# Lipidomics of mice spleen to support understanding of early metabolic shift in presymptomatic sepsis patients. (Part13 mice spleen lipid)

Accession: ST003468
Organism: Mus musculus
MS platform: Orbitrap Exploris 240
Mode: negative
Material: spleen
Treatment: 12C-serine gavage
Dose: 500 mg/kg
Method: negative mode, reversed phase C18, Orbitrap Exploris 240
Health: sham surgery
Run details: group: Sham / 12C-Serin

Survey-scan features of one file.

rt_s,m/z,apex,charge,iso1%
95,684.015,3.9e5,1,50
97,436.283,6.6e5,1,24
98,207.837,2.9e5,-,-
99,681.096,6.4e5,1,54
99,700.021,4.1e5,1,67
99,219.175,2.6e5,1,19
100,655.976,5.6e5,1,51
100,666.005,2.7e5,1,50
101,691.953,1.3e6,1,52
101,701.982,7.8e5,1,51
101,521.082,7.1e5,1,42
101,695.948,4.4e5,1,38
101,681.924,3.4e5,1,51
101,683.921,4.7e5,1,46
102,462.299,3.0e5,1,20
103,637.053,9.0e5,1,51
103,547.092,5.0e5,1,30
103,645.948,3.6e5,1,51
103,431.123,3.0e5,1,32
104,533.040,4.9e5,1,32
106,598.007,1.4e6,1,39
106,606.038,9.2e5,-,-
106,608.038,3.1e5,-,-
108,491.998,1.7e6,1,29
108,481.969,9.3e5,1,33
108,541.980,3.1e5,1,42
108,552.009,2.2e5,1,35
108,502.027,1.1e6,1,36
108,210.950,9.1e5,-,-
108,445.079,7.2e5,1,31
108,440.027,3.6e5,1,36
108,493.242,2.9e5,-,-
108,516.079,2.3e5,-,-
109,371.066,6.7e5,1,33
109,655.060,5.8e5,1,57
109,563.069,5.2e5,1,43
109,607.040,4.4e5,-,-
109,573.091,3.5e5,-,-
109,341.049,3.3e5,-,-
109,449.043,3.3e5,1,33
109,673.986,2.9e5,1,53
109,575.090,2.4e5,1,33
109,600.109,2.3e5,1,50
109,574.092,2.2e5,-,-
110,626.002,2.1e6,1,52
110,447.063,1.3e6,1,38
110,636.031,8.9e5,1,54
110,661.979,6.0e5,1,47
110,357.013,5.2e5,1,30
110,581.994,3.5e5,1,37
110,651.108,3.0e5,1,50
110,700.021,2.8e5,-,-
110,203.087,2.4e5,-,-
110,672.007,2.2e5,1,62
110,653.080,3.3e5,1,51
112,655.977,1.6e6,1,56
112,666.005,1.0e6,1,51
112,645.948,5.3e5,1,47
112,221.842,3.6e5,-,-
112,221.025,3.4e5,-,-
112,235.926,2.8e5,-,-
112,215.868,2.7e5,-,-
112,249.978,2.6e5,1,7
112,225.897,2.3e5,-,-
113,637.053,1.7e6,1,49
114,637.088,2.4e5,1,53
114,299.002,2.3e5,-,-
115,256.955,7.0e5,-,-
116,219.845,5.3e5,-,-
116,205.840,2.8e5,-,-
118,685.004,4.6e5,1,58
119,299.027,2.1e6,-,-
119,371.066,1.9e6,1,29
119,695.976,7.6e5,1,49
119,693.034,3.1e5,-,-
119,731.039,3.0e5,1,74
119,301.023,2.6e5,-,-
119,508.876,2.3e5,-,-
120,507.121,8.5e5,-,-
120,679.024,4.7e5,-,-
120,667.116,4.4e5,-,-
120,748.045,4.3e5,-,-
120,697.018,3.4e5,-,-
120,618.058,3.4e5,-,-
120,521.083,3.2e5,-,-
120,607.137,1.8e6,1,55
120,299.043,1.0e6,-,-
120,675.025,7.2e5,1,49
120,702.087,6.3e5,-,-
120,721.011,5.6e5,-,-
120,625.105,5.6e5,1,64
120,719.091,5.5e5,1,46
120,681.023,5.4e5,1,60
120,203.074,5.3e5,-,-
120,696.111,5.3e5,1,50
120,680.024,5.2e5,-,-
120,288.937,4.4e5,-,-
120,1126.263,3.8e5,1,67
120,625.030,3.6e5,-,-
120,1159.168,3.2e5,-,-
